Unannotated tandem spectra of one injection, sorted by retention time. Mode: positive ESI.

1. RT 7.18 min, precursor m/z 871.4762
Mass:
153.068 158.955 176.034 177.089 180.111 184.074 184.113 195.002 231.104 247.171 313.274 345.096 373.082 433.288 489.263 569.794 570.827 594.408 606.370 617.309 787.316 868.462
height:
10 9 11 14 10 100 14 13 9 10 23 9 10 9 10 9 9 9 17 9 9 13

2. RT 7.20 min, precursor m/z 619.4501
Mass:
146.979 161.090 184.072 199.092 203.096 220.979 229.142 253.189 262.141 282.777 324.132 337.200 339.136 353.229 358.172 435.171 473.096 495.773 524.262 539.139 540.245 617.408
height:
64 67 67 73 90 73 84 73 95 76 68 76 100 65 70 87 78 71 67 73 73 76

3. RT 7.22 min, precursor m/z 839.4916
Mass:
160.119 184.073 261.062 280.880 295.155 309.152 310.144 325.143 382.128 397.188 450.161 459.026 540.282 567.318 600.348 657.436 669.353 670.351 702.429 733.297 765.442 771.397
height:
14 100 14 15 24 17 14 17 15 30 16 16 15 66 15 15 32 20 16 14 73 14

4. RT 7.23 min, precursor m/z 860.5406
Mass:
184.073 185.076 231.137 243.182 343.132 498.311 509.291 516.376 573.321 593.257 595.381 613.374 681.421 753.417 819.474 826.510 842.529 844.564 845.492 858.507 858.575 860.528
height:
100 28 11 7 6 6 8 6 8 7 6 7 7 7 6 10 7 10 7 14 8 9

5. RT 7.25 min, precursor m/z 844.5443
Mass:
131.084 161.097 184.072 184.104 220.145 329.117 340.060 341.147 384.130 407.208 453.008 560.875 568.428 582.258 596.312 661.422 678.395 826.524 840.480 841.487 842.460 842.503
height:
8 8 100 12 8 7 7 8 8 9 8 8 8 8 8 8 8 8 18 12 10 11

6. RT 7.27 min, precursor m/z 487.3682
Mass:
105.074 127.075 196.991 220.069 221.136 240.165 269.033 296.151 320.121 329.154 342.226 351.679 364.715 377.232 407.743 424.267 437.237 448.740 471.168 479.335 485.293 487.362
height:
4 4 4 4 4 3 3 4 3 4 3 4 3 4 3 5 3 5 5 4 4 100

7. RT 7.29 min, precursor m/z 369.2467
Mass:
135.114 195.096 213.130 220.116 237.207 239.235 259.185 269.134 273.205 279.102 280.277 285.228 289.203 301.225 305.910 309.300 329.174 345.214 360.958 367.113 367.234 367.291
height:
74 66 81 97 72 74 77 78 69 66 79 74 82 68 77 100 69 71 68 78 68 85

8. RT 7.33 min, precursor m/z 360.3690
Mass:
91.050 155.000 162.140 167.039 177.021 184.069 199.111 204.132 208.112 221.115 225.060 231.013 241.085 263.073 268.301 273.264 302.307 315.204 319.195 337.222 358.251 358.294
height:
25 24 21 27 22 22 26 27 27 28 24 22 24 24 73 25 22 29 22 31 100 31

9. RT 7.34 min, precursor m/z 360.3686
Mass:
139.146 147.117 163.097 177.983 181.122 193.116 205.083 205.982 211.171 219.113 226.950 234.194 235.060 248.101 268.300 269.309 273.185 274.200 282.731 314.053 320.217 358.240
height:
25 28 27 29 28 26 32 26 28 28 38 27 28 33 100 33 38 30 26 27 27 100

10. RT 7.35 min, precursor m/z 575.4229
Mass:
127.075 131.086 140.954 159.120 173.134 184.075 209.122 211.109 226.944 230.161 304.259 313.278 315.286 317.069 319.188 370.258 412.304 415.852 439.174 455.277 457.867 517.132
height:
72 84 65 77 79 67 81 68 86 75 72 67 75 77 75 100 79 79 67 84 68 81

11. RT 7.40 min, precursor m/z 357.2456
Mass:
145.101 191.064 219.140 220.932 226.094 255.176 263.234 268.299 287.169 289.186 291.054 294.931 307.828 308.111 316.343 318.254 319.224 330.187 355.223 355.280 355.376 357.241
height:
6 7 5 5 7 6 6 6 5 7 5 5 5 8 6 5 6 5 6 15 5 100

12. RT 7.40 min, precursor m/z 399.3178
Mass:
111.084 122.099 146.107 151.999 157.083 157.103 168.073 173.097 189.091 197.130 207.118 215.186 255.227 268.081 286.213 303.097 311.163 335.204 363.189 363.297 367.102 397.258
height:
45 41 41 49 42 68 42 50 50 50 54 43 45 41 46 41 100 44 42 55 41 59

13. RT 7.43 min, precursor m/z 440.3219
Mass:
67.960 107.083 131.087 133.083 145.048 157.101 159.116 173.042 180.959 185.008 199.184 228.982 235.128 246.090 287.068 306.123 315.166 351.112 353.174 357.687 369.141 421.347
height:
69 64 60 64 70 65 65 61 56 75 64 64 59 65 66 58 58 67 77 62 59 100

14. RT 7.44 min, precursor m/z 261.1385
Mass:
105.071 109.036 109.102 136.085 137.092 137.127 149.098 163.117 171.121 179.143 180.125 184.072 191.146 217.934 218.981 219.966 225.921 228.143 243.207 259.108 259.202 259.284
height:
28 19 19 18 21 17 18 22 21 21 21 21 26 20 23 18 19 21 24 19 100 49

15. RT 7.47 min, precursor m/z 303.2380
Mass:
107.087 109.099 121.103 135.117 141.069 147.118 161.093 161.132 173.135 175.148 189.164 221.155 233.150 239.182 243.212 247.169 257.189 261.182 267.210 285.221 301.131 301.217
height:
30 40 53 64 30 30 44 65 34 52 32 38 34 34 32 30 60 32 61 100 29 56

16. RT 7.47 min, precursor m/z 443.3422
Mass:
99.080 109.102 146.040 147.083 159.040 161.092 178.108 184.007 230.929 241.190 242.965 246.039 253.069 325.158 370.109 383.230 408.197 419.224 420.288 425.280 433.234 441.284
height:
68 59 65 59 61 100 69 64 57 62 58 70 59 59 72 64 58 76 59 59 65 78

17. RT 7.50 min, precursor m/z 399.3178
Mass:
105.066 135.118 165.090 187.106 187.134 191.146 207.099 207.857 222.034 234.155 239.241 258.186 261.220 272.751 277.200 341.186 355.320 363.312 384.337 395.807 397.238 397.309
height:
46 59 50 76 49 45 45 48 51 56 47 84 55 47 55 63 50 58 48 48 59 100

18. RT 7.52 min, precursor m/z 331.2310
Mass:
109.015 121.103 139.115 159.120 162.970 167.104 170.938 171.121 173.100 179.108 239.145 259.153 259.175 277.094 285.990 286.707 288.293 292.258 301.214 315.241 321.115 329.159
height:
58 53 48 58 48 70 56 55 53 52 56 50 53 51 51 48 54 53 77 100 54 66

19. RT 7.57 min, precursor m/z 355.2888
Mass:
159.053 220.941 225.040 267.163 277.200 279.182 285.170 286.175 287.132 288.922 295.279 303.188 313.296 314.078 314.206 317.195 330.151 332.702 333.206 353.212 353.327 353.705
height:
22 21 24 66 23 23 52 28 28 31 29 26 25 21 22 23 22 21 21 100 23 24

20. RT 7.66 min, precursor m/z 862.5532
Mass:
124.997 162.104 184.073 185.078 227.953 230.980 297.215 299.205 313.269 335.197 341.124 369.145 427.154 435.678 462.170 624.286 743.377 815.361 828.568 834.481 859.501 860.542
height:
18 9 100 10 9 9 11 10 15 10 11 10 10 10 10 10 9 9 9 9 13 12

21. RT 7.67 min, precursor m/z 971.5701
Mass:
184.078 187.112 201.132 212.105 213.136 241.156 313.271 314.270 349.272 371.220 389.238 406.020 406.229 436.243 437.218 451.243 475.326 627.454 650.407 715.303 809.552 969.439
height:
60 49 50 57 51 49 100 51 49 55 50 50 57 51 49 49 63 53 57 56 51 48

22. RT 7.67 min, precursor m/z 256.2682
Mass:
117.068 145.144 158.070 168.992 170.024 178.986 186.187 195.905 197.122 199.142 230.986 238.152 239.148 240.264
height:
90 92 100 82 98 73 94 100 82 80 84 84 73 73

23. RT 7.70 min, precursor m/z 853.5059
Mass:
167.111 181.082 184.073 187.073 195.005 197.002 249.070 265.156 280.876 295.118 295.155 355.199 404.309 439.321 539.278 539.366 581.329 583.242 683.361 751.430 765.441 808.006
height:
36 35 94 33 60 34 39 48 36 44 32 35 32 100 42 34 98 36 42 39 39 41

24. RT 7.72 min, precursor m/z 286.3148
Mass:
113.135 138.021 144.088 147.097 184.067 185.149 212.163 223.159 258.144 260.025 263.015 268.306 270.232 284.232 284.292 284.326 286.311
height:
8 9 8 7 8 6 8 8 6 6 6 8 7 7 8 7 100

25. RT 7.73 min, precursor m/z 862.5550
Mass:
156.100 184.073 185.078 187.082 287.257 295.995 315.286 371.155 391.141 397.158 463.698 478.310 481.284 485.320 489.258 671.338 717.324 816.521 826.509 845.541 859.450 860.511
height:
8 100 8 9 8 9 9 8 12 8 8 8 8 8 8 9 8 8 12 11 13 22

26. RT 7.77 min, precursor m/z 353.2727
Mass:
105.025 135.114 143.089 143.878 149.096 163.112 185.124 198.090 208.147 209.159 213.121 223.132 273.155 291.978 296.286 297.201 299.201 315.265 321.243 330.777 331.301 333.288
height:
66 56 56 48 49 58 64 51 47 48 48 47 52 62 48 52 59 76 100 47 52 53

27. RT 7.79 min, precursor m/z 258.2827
Mass:
131.078 137.097 140.051 147.110 160.132 161.135 163.148 167.153 169.894 172.935 178.991 179.063 180.143 189.129 215.120 215.143 219.812 230.984 233.224 237.079 252.307 256.263
height:
19 23 22 17 23 16 17 18 17 15 21 16 16 17 19 18 19 22 17 17 21 100

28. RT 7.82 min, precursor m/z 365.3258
Mass:
86.074 109.101 133.100 138.065 147.118 150.995 173.097 187.146 194.055 203.048 205.194 213.163 227.176 233.186 239.181 251.000 265.166 347.196 347.257 348.291 356.180 363.161
height:
26 25 39 60 28 26 25 29 28 25 43 99 44 100 25 24 24 27 42 25 30 47

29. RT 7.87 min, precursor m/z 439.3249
Mass:
229.046 232.146 246.068 269.187 273.087 309.132 313.275 318.144 322.661 335.685 336.181 338.188 341.214 341.689 345.315 350.173 382.211 401.123 421.231 422.229 437.231 437.299
height:
66 66 67 58 53 60 85 62 56 69 65 53 85 53 54 62 52 55 52 58 100 77

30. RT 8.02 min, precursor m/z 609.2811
Mass:
314.277 475.209 476.218 477.226 478.229 486.209 488.253 490.229 499.216 503.243 521.251 522.256 531.242 532.240 549.248 550.260 559.230 563.264 577.241 591.253 592.258 607.417
height:
29 36 50 39 25 30 25 28 28 51 25 26 61 43 29 75 100 28 25 78 66 33

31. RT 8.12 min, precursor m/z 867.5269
Mass:
135.086 145.192 168.150 184.071 313.181 313.276 314.274 387.221 485.318 525.360 539.287 625.448 644.450 656.493 668.388 768.395 851.430 863.513 864.383 864.506 865.498 865.523
height:
25 29 25 58 28 100 26 28 32 42 56 31 35 27 42 24 26 59 25 63 25 30

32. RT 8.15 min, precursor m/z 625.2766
Mass:
158.113 218.919 313.282 405.235 438.237 441.484 444.228 451.206 492.878 493.257 494.263 522.255 523.239 538.253 538.544 566.235 567.261 581.282 591.167 618.344 623.245 623.376
height:
36 37 42 40 36 36 34 58 37 81 45 51 49 100 35 58 45 42 35 43 57 79

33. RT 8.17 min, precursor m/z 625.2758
Mass:
311.259 313.276 449.278 451.211 452.223 466.238 467.236 493.261 494.266 503.242 509.225 521.251 522.264 524.239 537.261 538.257 539.249 539.276 548.246 565.244 607.249 623.376
height:
24 26 24 72 24 73 31 71 41 42 22 32 26 23 38 100 43 33 22 59 40 41

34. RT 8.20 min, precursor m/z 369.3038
Mass:
114.055 137.092 184.072 203.127 219.209 257.231 275.139 277.160 281.176 292.268 299.136 299.694 324.190 327.124 328.209 336.178 350.176 350.404 351.306 367.224 367.264 367.347
height:
46 41 44 42 38 38 50 46 100 38 45 53 47 50 42 40 40 54 40 77 65 41

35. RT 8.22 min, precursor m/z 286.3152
Mass:
95.905 114.068 119.083 144.103 144.122 167.179 191.959 209.087 217.112 220.933 243.231 244.074 244.236 245.235 246.033 246.886 254.157 258.157 267.266 267.931 278.185 284.295
height:
21 20 25 21 30 22 24 29 21 35 100 24 23 27 20 20 19 25 21 22 28 44

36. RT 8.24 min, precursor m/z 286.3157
Mass:
103.070 123.123 131.086 143.139 165.057 182.157 197.113 209.113 215.206 216.273 220.934 222.235 223.203 225.087 225.230 235.986 243.233 243.884 244.240 268.279 284.249 284.295
height:
18 25 17 18 23 17 19 18 17 18 29 16 19 17 22 18 64 17 18 21 20 100

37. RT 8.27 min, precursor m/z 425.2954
Mass:
95.082 105.072 169.098 211.080 213.164 214.025 236.977 239.229 240.245 286.329 288.920 298.117 313.271 333.137 348.702 358.986 367.715 373.170 383.202 423.252 423.285 423.779
height:
42 42 45 42 42 46 49 97 66 45 100 47 49 48 44 43 45 43 43 79 66 70

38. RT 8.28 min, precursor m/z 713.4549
Mass:
149.098 197.021 221.044 253.097 268.993 279.078 285.935 307.147 317.253 319.234 343.179 415.860 431.107 457.208 471.263 486.194 511.269 537.417 539.430 614.340 709.456 711.415
height:
45 46 41 46 42 45 43 45 44 41 43 47 39 100 40 43 56 76 43 45 40 55

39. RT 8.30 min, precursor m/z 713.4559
Mass:
115.073 199.080 217.032 223.096 236.925 259.190 267.084 269.056 277.057 313.271 318.176 323.072 339.253 367.105 396.333 474.253 497.440 508.218 511.285 537.404 539.435 579.432
height:
47 41 31 37 34 30 36 33 32 36 32 30 43 32 42 41 34 30 100 55 37 34

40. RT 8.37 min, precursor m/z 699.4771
Mass:
223.102 239.241 242.924 278.158 278.314 286.208 313.272 314.278 349.197 363.162 367.201 419.211 430.905 442.120 454.458 496.296 497.300 498.315 503.241 538.425 573.788 690.846
height:
59 65 59 77 62 63 95 88 62 62 65 59 82 59 63 60 96 100 63 93 67 59

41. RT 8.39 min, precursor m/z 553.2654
Mass:
121.088 129.064 176.069 268.143 269.951 273.129 277.074 296.166 334.239 334.305 345.020 380.651 397.150 401.166 402.052 424.325 456.751 465.565 487.222 546.815 551.203 551.356
height:
28 28 27 25 24 27 25 26 25 28 30 29 28 31 25 31 26 26 26 48 36 100

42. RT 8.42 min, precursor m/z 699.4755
Mass:
185.008 220.939 226.956 288.927 351.257 387.108 387.187 401.186 430.910 443.230 479.216 497.304 559.284 575.253 590.470 597.289 628.415 629.129 637.076 697.361 697.403 697.459
height:
42 46 61 53 45 39 48 37 45 100 37 63 36 39 38 46 36 39 39 45 48 53

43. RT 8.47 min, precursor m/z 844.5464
Mass:
125.002 145.096 184.074 232.070 251.230 257.148 287.127 442.132 444.303 460.302 497.305 500.375 504.998 513.252 515.368 517.408 556.365 606.371 619.529 682.336 685.469 826.516
height:
9 9 100 10 10 10 8 9 10 12 9 10 9 8 9 9 9 11 11 8 11 20

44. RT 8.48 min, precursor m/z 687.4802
Mass:
138.949 226.954 229.148 313.669 333.087 341.104 352.183 355.124 355.226 355.267 356.232 357.227 357.393 358.192 363.234 392.149 396.128 404.174 429.663 577.260 635.435 653.161
height:
5 9 5 5 6 4 5 4 100 5 27 11 4 4 5 5 5 4 4 4 4 4

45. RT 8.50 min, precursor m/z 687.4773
Mass:
138.831 147.080 163.114 169.101 226.948 255.160 256.159 269.183 337.178 346.265 353.184 354.243 355.227 356.230 357.225 399.255 495.144 559.344 569.221 609.231 655.436 657.398
height:
6 4 4 4 4 4 4 4 4 5 5 5 100 15 13 4 6 5 4 4 5 4

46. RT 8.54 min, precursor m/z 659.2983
Mass:
123.100 145.106 147.126 181.983 246.130 311.200 313.272 319.036 381.312 411.319 419.256 430.183 446.167 478.362 547.793 559.298 593.312 623.370 641.346 655.417 655.875 657.387
height:
50 48 55 52 56 51 100 54 50 60 52 50 47 55 53 51 53 49 67 69 48 94

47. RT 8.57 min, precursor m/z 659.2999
Mass:
119.088 141.051 173.081 201.025 226.064 238.059 278.254 313.859 315.137 332.197 343.157 343.305 355.270 357.209 365.209 391.121 411.331 450.326 496.730 597.459 639.308 644.447
height:
83 71 78 83 79 75 73 75 91 75 84 76 71 73 75 79 81 73 97 79 100 94

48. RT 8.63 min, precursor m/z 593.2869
Mass:
150.016 162.142 173.079 202.090 323.130 356.965 386.138 397.174 426.768 436.247 441.187 447.211 460.223 462.244 500.215 505.227 515.757 533.257 534.265 536.256 553.299 565.547
height:
34 33 31 32 36 33 41 33 46 35 41 35 98 38 40 40 40 100 81 36 44 34

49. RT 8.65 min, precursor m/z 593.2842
Mass:
150.040 210.127 226.951 251.176 291.166 296.971 313.274 341.100 371.143 375.200 386.189 410.730 411.820 432.742 448.221 460.234 462.187 505.219 519.243 533.253 534.265 561.243
height:
25 29 39 24 25 22 21 23 23 22 23 24 22 26 21 26 27 36 24 100 40 21

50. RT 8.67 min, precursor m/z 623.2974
Mass:
245.053 280.113 293.138 375.153 485.237 486.245 487.206 503.239 515.248 531.234 532.236 549.249 559.230 560.245 561.261 587.557 591.260 592.251 592.425 620.407 621.390 621.468
height:
24 23 28 24 29 35 24 31 35 64 40 97 40 22 35 25 100 38 23 27 27 88

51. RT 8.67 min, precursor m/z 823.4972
Mass:
98.989 136.117 151.075 184.073 213.115 241.066 257.112 262.918 335.183 336.183 366.076 391.216 410.187 463.243 482.143 511.280 546.782 567.245 647.444 820.535 821.502 821.564
height:
31 30 32 91 30 33 33 33 88 41 32 43 30 33 33 49 39 92 100 36 42 44

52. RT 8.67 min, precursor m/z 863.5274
Mass:
149.059 184.071 185.132 194.995 245.010 313.268 315.098 382.264 439.332 497.303 498.253 569.326 570.332 623.357 665.387 666.376 667.397 693.401 705.420 759.525 815.408 859.544
height:
32 53 40 30 34 65 46 36 31 30 34 66 38 43 100 54 56 34 37 31 35 37

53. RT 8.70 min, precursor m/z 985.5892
Mass:
157.096 179.100 221.156 251.097 263.076 277.173 309.093 349.141 351.204 383.280 385.231 422.874 466.896 496.899 509.259 581.777 591.219 601.378 659.367 729.324 855.277 980.852
height:
67 64 61 64 61 64 68 62 64 70 62 74 64 65 65 74 67 68 68 100 61 61

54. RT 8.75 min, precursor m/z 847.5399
Mass:
104.109 151.119 184.073 185.076 207.097 278.249 295.197 313.271 315.115 341.117 486.339 497.303 569.325 609.442 625.354 634.394 659.488 777.488 778.541 801.472 814.561 845.526
height:
4 5 100 11 5 5 5 7 5 5 5 13 5 6 5 5 5 4 5 7 5 8

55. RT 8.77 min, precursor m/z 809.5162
Mass:
124.111 135.118 184.076 208.095 215.139 260.147 295.195 296.194 335.185 335.251 409.218 410.221 439.233 475.186 498.307 553.256 555.819 563.249 649.291 797.552 805.471 807.594
height:
24 27 100 26 24 32 38 24 31 24 92 49 25 27 38 45 28 25 26 33 31 31

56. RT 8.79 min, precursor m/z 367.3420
Mass:
135.114 146.105 150.025 157.113 167.050 183.115 185.130 187.030 219.207 225.163 241.190 256.216 264.084 266.993 285.254 301.211 313.202 323.230 337.258 365.177 365.259 365.302
height:
14 16 18 19 14 14 14 13 14 13 17 25 14 19 18 100 15 14 14 21 24 45

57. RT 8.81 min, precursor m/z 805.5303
Mass:
117.070 161.133 184.072 233.075 258.106 277.180 285.116 313.270 314.287 335.182 351.207 369.336 410.246 475.331 497.307 497.364 553.257 554.273 590.454 622.504 661.417 760.484
height:
35 31 67 61 31 69 31 37 46 90 64 32 38 32 100 36 80 48 36 46 32 31

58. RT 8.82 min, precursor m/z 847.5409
Mass:
149.108 184.072 219.084 313.279 421.222 497.310 498.303 511.319 551.431 570.340 606.380 608.395 619.515 636.432 664.548 665.391 810.531 812.535 828.531 829.527 844.526 845.534
height:
9 100 10 18 9 18 9 9 11 12 22 9 11 11 9 29 10 10 17 13 9 26

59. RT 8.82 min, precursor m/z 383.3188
Mass:
109.098 137.092 144.086 157.096 171.115 213.161 227.180 228.040 233.075 233.227 241.195 255.093 295.199 301.173 302.207 313.204 341.125 359.115 366.378 367.330 368.343 381.300
height:
34 34 33 34 36 51 51 32 32 41 32 44 89 41 36 77 34 32 55 100 66 99

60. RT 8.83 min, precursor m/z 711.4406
Mass:
179.135 195.082 197.097 199.150 233.114 247.202 292.226 341.111 351.233 371.090 383.097 413.356 455.183 457.322 483.346 496.411 519.374 542.732 545.238 684.448 696.505 708.979
height:
57 67 71 60 70 59 79 60 61 57 62 60 83 56 57 57 81 56 61 59 100 57

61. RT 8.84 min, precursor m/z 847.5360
Mass:
184.072 185.077 339.154 373.197 439.266 497.308 569.358 570.345 607.387 625.345 634.404 653.402 665.381 697.442 706.416 720.455 777.534 801.471 812.535 828.532 829.543 845.525
height:
100 17 13 13 13 22 13 13 16 15 20 13 18 13 16 14 12 14 16 12 19 41

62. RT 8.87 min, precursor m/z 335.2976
Mass:
141.160 142.131 159.118 160.131 176.113 179.143 193.154 195.070 211.995 219.011 237.054 251.189 286.158 292.155 295.196 301.212 331.889 333.154 333.206 333.240 333.270 333.333
height:
39 61 39 42 52 41 39 62 44 43 43 45 51 39 47 39 45 66 45 69 75 100

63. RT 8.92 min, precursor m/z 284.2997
Mass:
109.098 116.109 135.117 136.057 149.129 153.133 157.126 163.091 167.138 171.027 171.144 181.162 198.185 198.973 211.208 214.125 223.205 247.241 265.252 266.258 268.294 282.283
height:
33 22 44 27 45 35 29 23 25 29 26 38 23 25 24 22 23 84 100 24 28 51

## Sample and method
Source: Cyanobacteria
MS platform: maXis
Preparation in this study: Cyanobacterial extracts fractionated in 96-well plates, analyzed by LC-ESI-qToF MS/MS on a maXis instrument.
Sample: method: LC-ESI-qToF MS/MS, maXis
Data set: Cyanobacteria
